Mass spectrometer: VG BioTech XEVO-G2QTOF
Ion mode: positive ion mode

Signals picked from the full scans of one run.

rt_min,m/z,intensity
8.47,281.251,1.6e2
8.47,130.050,2.1e2
8.48,90.505,4.9e2
8.48,527.190,2.0e2
8.49,158.007,1.9e2
8.49,297.251,1.6e2
8.49,527.200,1.2e2
8.49,139.989,3.4e2
8.49,131.530,1.6e2
8.49,182.964,1.4e2
8.49,113.016,3.2e2
8.50,449.102,3.1e2
8.50,85.077,1.3e2
8.50,91.508,1.8e2
8.51,182.126,1.2e2
8.51,213.150,5.0e2
8.51,354.093,1.4e2
8.52,279.232,3.7e2
8.52,90.507,3.0e2
8.52,297.244,2.6e2
8.52,284.908,2.1e2
8.52,141.985,1.8e2
8.52,449.119,1.7e2
8.52,335.196,1.6e2
8.52,147.931,1.6e2
8.52,153.124,1.5e2
8.52,518.335,2.9e2
8.52,140.996,1.8e2
8.52,527.202,1.2e2
8.53,281.248,3.3e2
8.53,149.931,2.7e2
8.53,158.003,2.6e2
8.53,223.991,2.1e2
8.53,227.200,1.7e2
8.53,176.092,1.3e2
8.53,181.124,4.0e2
8.53,110.021,2.1e2
8.53,519.337,1.6e2
8.53,181.117,3.1e2
8.53,114.018,1.4e2
8.54,449.109,2.7e2
8.54,355.097,1.5e2
8.54,190.961,1.3e2
8.54,113.016,3.0e2
8.55,160.095,1.5e2
8.55,109.524,1.6e2
8.55,114.014,1.3e2
8.55,160.981,1.3e2
8.56,139.986,3.9e2
8.56,342.296,1.7e2
8.56,158.984,1.3e2
8.57,186.982,2.5e2
8.57,648.215,2.0e2
8.57,141.981,1.6e2
8.57,195.993,1.3e2
8.57,102.034,1.3e2
8.57,154.990,1.3e2
8.58,281.248,2.2e2
8.58,279.238,2.1e2
8.58,153.123,1.6e2
8.58,297.234,1.5e2
8.61,112.519,3.1e2
8.61,130.050,1.4e2
8.61,156.992,1.7e2
8.61,355.103,1.5e2
8.62,147.931,1.7e2
8.62,211.173,1.3e2
8.62,90.510,2.7e2
8.63,163.040,3.7e2
8.63,186.978,2.3e2
8.64,335.199,1.4e2
8.64,195.992,1.3e2
8.64,293.213,1.2e2
8.64,251.201,1.4e2
8.65,281.256,1.7e2
8.65,295.226,1.4e2
8.65,186.986,2.8e2
8.65,279.229,2.2e2
8.65,467.245,1.2e2
8.65,421.232,2.2e2
8.65,449.114,1.9e2
8.66,281.245,2.8e2
8.66,158.002,2.7e2
8.66,648.216,2.5e2
8.66,147.931,1.5e2
8.66,381.071,1.2e2
8.66,101.071,1.4e2
8.66,329.244,1.2e2
8.66,169.090,1.2e2
8.67,110.019,2.5e2
8.67,279.241,1.8e2
8.67,131.536,1.8e2
8.67,421.242,1.4e2
8.67,176.089,1.2e2
8.67,151.032,1.2e2
8.68,297.244,2.9e2
8.68,130.007,1.6e2
8.68,251.197,1.9e2
8.69,165.984,1.3e2
8.69,353.087,1.2e2
8.69,188.960,1.5e2
8.69,648.226,1.2e2
8.70,171.148,1.9e2
8.70,111.523,2.4e2
8.70,109.521,1.4e2
8.71,158.961,3.3e2
8.71,227.199,2.5e2
8.71,101.070,1.4e2
8.71,126.972,1.2e2
8.71,130.049,2.8e2
8.72,281.247,2.7e2
8.72,141.982,2.5e2
8.72,648.207,1.6e2
8.73,131.533,2.3e2
8.73,148.063,1.4e2
8.73,437.272,2.5e2
8.73,157.999,1.9e2
8.73,140.993,1.9e2
8.73,190.954,1.7e2
8.73,188.959,1.6e2
8.73,223.985,1.4e2
8.74,279.232,2.7e2
8.74,455.277,2.2e2
8.74,355.104,2.0e2
8.74,195.995,1.5e2
8.75,114.017,1.3e2
8.75,130.005,1.3e2
8.76,227.202,1.4e2
8.78,297.243,2.6e2
8.78,91.503,2.0e2
8.79,223.990,2.4e2
8.79,178.991,1.3e2
8.79,113.017,3.5e2
8.79,141.987,1.4e2
8.79,147.932,1.8e2
8.79,342.306,1.6e2
8.79,335.192,1.2e2
8.80,188.960,2.1e2
8.80,165.982,1.5e2
8.80,648.197,1.4e2
8.80,186.980,3.0e2
8.80,279.229,2.8e2
8.80,188.957,1.4e2
8.80,353.080,1.3e2
8.80,295.229,1.3e2
8.81,279.234,3.7e2
8.81,91.502,2.0e2
8.81,163.043,1.4e2
8.81,94.048,1.2e2
8.81,142.992,1.2e2
8.81,186.984,2.5e2
8.81,509.183,1.3e2
8.81,182.962,1.2e2
8.81,130.008,1.2e2
8.82,158.961,2.6e2
8.83,171.151,2.2e2
8.83,355.108,1.4e2
8.83,527.189,1.2e2
8.83,94.045,2.1e2
8.83,648.224,1.3e2
8.83,255.228,1.2e2
8.84,195.992,1.9e2
8.84,223.985,2.6e2
8.85,163.039,4.0e2
8.85,182.984,1.4e2
8.85,199.169,1.2e2
8.85,114.015,1.2e2
8.85,186.953,1.9e2
8.85,156.992,1.9e2
8.86,281.247,2.6e2
8.86,148.061,1.6e2
8.86,186.976,1.6e2
8.86,449.102,2.9e2
8.86,153.124,1.3e2
8.87,90.508,3.5e2
8.87,113.021,1.5e2
8.87,281.255,1.4e2
8.87,523.277,1.2e2
8.87,131.532,2.4e2
8.87,140.997,2.1e2
8.87,195.996,1.2e2
8.87,149.931,2.1e2
8.87,449.116,2.0e2
8.87,297.245,2.0e2
8.88,110.018,3.7e2
8.88,284.914,1.2e2
8.89,91.505,2.2e2
8.89,190.956,1.9e2
8.89,281.242,2.2e2
8.90,353.210,1.3e2
8.90,182.962,1.4e2
8.90,153.128,1.3e2
8.91,190.960,1.5e2
8.91,158.963,2.7e2
8.91,295.223,1.3e2
8.91,335.204,1.3e2
8.92,158.002,2.7e2
8.92,186.985,2.2e2
8.92,297.240,2.0e2
8.92,188.959,1.5e2
8.92,342.306,1.2e2
8.93,110.018,2.0e2
8.93,143.960,1.4e2
8.93,527.198,1.7e2
8.93,227.196,1.4e2
8.93,158.984,1.3e2
8.95,91.502,2.3e2
8.95,195.992,1.6e2
8.95,281.253,1.3e2
8.96,112.519,3.3e2
8.96,147.930,2.2e2
8.96,213.181,1.5e2
8.96,156.987,1.3e2
8.96,190.955,1.7e2
8.97,355.101,2.2e2
8.97,110.022,2.1e2
8.97,85.077,1.5e2
8.97,132.531,1.3e2
8.97,141.984,2.1e2
8.97,178.993,1.3e2
8.98,648.204,1.8e2
8.98,449.097,1.4e2
8.98,186.981,2.3e2
8.98,381.076,1.2e2
8.99,90.506,5.1e2
8.99,297.237,1.8e2
8.99,281.249,2.1e2
8.99,101.074,1.3e2
9.00,449.109,3.7e2
9.00,186.986,1.5e2
9.01,91.507,1.7e2
9.01,163.041,5.0e2
9.01,297.242,2.3e2
9.01,156.991,2.7e2
9.01,182.960,1.4e2
9.01,151.038,1.2e2
9.02,648.213,3.1e2
9.02,223.985,1.6e2
9.02,99.080,1.5e2
9.02,188.983,1.3e2
9.02,279.229,3.3e2
9.02,131.531,2.5e2
9.02,142.122,1.4e2
9.03,223.991,1.9e2
9.03,141.981,1.9e2
9.03,435.249,1.4e2
9.03,131.534,2.0e2
9.03,281.243,1.7e2
9.04,279.233,3.4e2
9.04,186.985,2.2e2
9.04,188.961,2.0e2
9.04,149.932,1.8e2
9.04,106.086,1.3e2
9.05,158.962,2.6e2
9.05,284.910,1.4e2
9.05,451.250,1.2e2
9.05,141.988,2.5e2
9.05,130.049,2.0e2
9.05,140.995,1.8e2
9.05,165.983,1.6e2
9.05,255.231,1.5e2
9.06,113.015,2.4e2
9.07,91.503,2.2e2
9.07,188.958,2.0e2
9.07,147.932,1.5e2
9.07,435.259,1.5e2
9.08,141.984,2.6e2
9.08,156.988,1.7e2
9.08,90.511,1.3e2
9.08,479.299,1.6e2
9.09,297.245,2.1e2
9.09,110.020,1.8e2
9.09,281.249,1.9e2
9.09,195.994,1.7e2
9.09,285.334,1.3e2
9.09,648.203,2.0e2
9.09,148.059,1.5e2
9.10,478.293,5.5e2
9.10,158.959,2.4e2
9.10,279.233,2.1e2
9.10,130.051,1.6e2
9.10,223.994,1.4e2
9.10,148.064,1.7e2
9.11,284.330,4.8e2
9.11,112.519,3.6e2
9.11,186.980,3.1e2
9.11,114.016,1.4e2
9.14,521.346,3.6e2
9.14,450.116,1.6e2
9.14,527.188,1.6e2
9.14,165.983,2.0e2
9.14,91.506,2.6e2
9.14,131.534,1.6e2
9.15,223.989,2.5e2
9.15,449.121,1.5e2
9.15,279.227,1.8e2
9.15,151.034,1.3e2
9.15,85.078,1.2e2
9.15,174.957,1.2e2
9.16,355.105,1.9e2
9.16,190.960,1.7e2
9.16,130.006,1.3e2
9.16,649.217,1.3e2
9.16,186.984,3.2e2
9.16,149.931,1.9e2
9.16,114.017,1.2e2
9.17,143.960,1.5e2
9.17,182.959,1.2e2
9.17,200.202,1.6e2
9.17,110.021,2.0e2
9.17,284.910,1.2e2
9.18,186.978,2.9e2
9.18,279.234,2.0e2
9.18,353.271,5.1e2
9.18,449.102,1.9e2
9.18,261.220,1.4e2
9.19,153.124,1.4e2
9.19,153.129,1.8e2
9.19,141.983,1.7e2
9.19,106.087,1.2e2
9.20,449.117,1.8e2
9.20,101.071,1.4e2
9.20,553.273,1.4e2
9.20,353.086,1.4e2
9.21,140.995,2.7e2
9.21,148.063,1.2e2
9.21,91.503,2.2e2
9.21,151.036,1.7e2
9.21,200.206,1.4e2
9.21,261.223,1.2e2
9.22,188.960,2.2e2
9.22,227.200,2.1e2
9.22,149.929,1.4e2
9.22,284.912,1.5e2
9.23,113.017,3.3e2
9.23,190.962,1.3e2
9.23,256.913,1.2e2
9.23,281.254,1.2e2
9.23,223.990,1.6e2
9.23,284.337,1.5e2
9.23,354.099,1.4e2
9.24,355.099,1.6e2
9.24,156.988,1.8e2
9.25,90.505,5.1e2
9.25,195.993,1.6e2
9.25,160.097,1.2e2
9.25,648.203,1.2e2
9.25,147.931,1.6e2
9.26,140.995,2.7e2
9.26,186.959,1.2e2
9.26,149.930,2.2e2
9.27,449.109,2.4e2
9.27,279.227,1.8e2
9.27,297.242,2.6e2
9.27,241.215,1.3e2
9.28,478.295,1.8e2
9.28,130.048,1.8e2
9.28,182.963,1.7e2
9.28,355.104,1.7e2
9.28,160.983,1.5e2
9.30,186.977,2.9e2
9.30,94.045,2.4e2
9.31,281.244,1.7e2
9.31,284.912,1.6e2
9.31,256.921,1.5e2
9.31,110.018,2.0e2
9.31,158.004,1.9e2
9.31,153.127,1.7e2
9.32,227.203,1.7e2
9.32,130.008,1.3e2
9.32,176.093,1.2e2
9.32,648.211,2.6e2
9.32,521.341,1.4e2
9.33,449.114,4.9e2
9.33,188.958,2.2e2
9.34,111.521,4.8e2
9.34,158.961,2.1e2
9.34,281.249,1.9e2
9.34,101.071,1.5e2
9.34,163.037,4.1e2
9.34,186.983,3.3e2
9.34,326.376,2.6e2
9.35,130.049,2.0e2
9.36,520.338,4.0e2
9.36,279.235,1.6e2
9.36,90.500,1.7e2
9.36,141.982,2.4e2
9.36,147.928,1.5e2
9.36,223.994,1.2e2
9.37,311.254,2.8e2
9.37,149.932,1.6e2
9.37,140.992,1.3e2
9.37,109.523,1.2e2
9.37,143.959,1.8e2
9.37,297.237,1.4e2
9.37,165.982,1.3e2
9.37,527.196,1.8e2
9.37,182.961,1.4e2
9.38,281.245,1.8e2
9.38,188.953,1.3e2
